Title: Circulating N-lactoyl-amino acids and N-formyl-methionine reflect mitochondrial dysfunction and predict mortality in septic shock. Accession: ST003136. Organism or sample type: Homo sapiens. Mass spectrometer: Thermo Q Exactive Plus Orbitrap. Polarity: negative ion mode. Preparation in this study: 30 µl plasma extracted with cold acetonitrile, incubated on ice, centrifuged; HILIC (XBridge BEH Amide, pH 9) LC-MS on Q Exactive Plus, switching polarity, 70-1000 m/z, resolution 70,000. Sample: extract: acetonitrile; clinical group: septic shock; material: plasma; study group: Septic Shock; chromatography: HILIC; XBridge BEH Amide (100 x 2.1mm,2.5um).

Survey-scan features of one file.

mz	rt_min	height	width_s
300.968	15.02	1.4e5	43
198.954	15.02	1.2e5	40
257.925	15.02	1.1e5	43
197.093	15.02	7.0e4	49
260.918	15.02	4.6e4	42
299.972	15.02	4.0e4	41
344.998	15.02	3.9e4	43
270.935	15.02	3.5e4	59
356.898	15.02	3.2e4	38
340.924	15.05	1.5e5	54
116.973	15.05	9.0e4	33
258.921	15.07	4.1e5	45
176.984	15.07	9.4e4	55
259.921	15.07	7.8e4	42
280.958	15.07	3.1e4	50
156.013	15.09	1.2e5	84
182.989	15.09	9.9e4	55
275.936	15.09	5.2e4	41
277.932	15.09	3.9e4	41
235.954	15.11	2.0e5	81
311.169	15.11	9.0e4	25
102.038	15.11	7.5e4	78
339.200	15.11	4.9e4	25
220.945	15.13	6.1e4	67
144.067	15.13	5.1e4	80
180.952	15.13	4.0e4	53
276.932	15.16	1.9e5	42
164.978	15.16	4.7e4	50
304.994	15.16	3.3e4	38
118.970	15.16	3.3e4	68
197.958	15.18	3.6e4	37
339.928	15.20	5.6e4	45
82.954	15.20	3.4e4	34
222.991	15.22	8.1e4	38
120.017	15.22	4.7e4	38
194.940	15.24	5.2e4	40
380.906	15.24	3.3e4	40
119.017	15.27	8.6e5	38
87.045	15.27	1.4e5	78
98.949	15.27	6.3e4	34
78.919	15.27	3.6e4	51
76.970	15.29	3.3e5	50
95.981	15.29	1.2e5	40
171.139	15.29	5.7e4	81
91.030	15.31	4.2e5	76
126.017	15.31	1.1e5	72
239.060	15.31	7.4e4	36
215.015	15.31	3.6e4	63
313.079	15.31	3.5e4	36
233.155	15.31	3.4e4	37
325.185	15.33	8.2e4	25
114.936	15.33	7.5e4	37
298.914	15.33	5.3e4	19
112.986	15.35	1.5e5	47
104.026	15.35	9.4e4	19
224.062	15.35	5.3e4	38
139.976	15.35	4.9e4	29
284.268	15.35	4.9e4	25
116.934	15.35	4.1e4	33
158.912	15.35	3.2e4	87
95.025	15.38	4.0e5	36
100.986	15.38	2.6e5	66
212.075	15.38	2.2e5	72
143.108	15.38	1.5e5	26
134.973	15.38	1.0e5	26
116.960	15.38	7.9e4	26
135.971	15.38	7.5e4	37
165.041	15.38	7.1e4	30
80.012	15.38	6.7e4	34
188.940	15.38	4.2e4	21
316.880	15.38	3.1e4	17
119.017	15.40	8.8e5	8
281.249	15.40	8.0e4	22
129.092	15.40	6.1e4	85
204.913	15.40	5.8e4	21
330.919	15.40	4.6e4	20
156.955	15.40	3.7e4	20
416.022	15.40	3.3e4	22
126.905	15.42	1.9e5	29
191.108	15.42	1.0e5	19
159.010	15.42	9.2e4	24
101.981	15.42	5.2e4	22
74.962	15.42	5.0e4	15
144.976	15.42	4.4e4	51
162.960	15.42	4.2e4	28
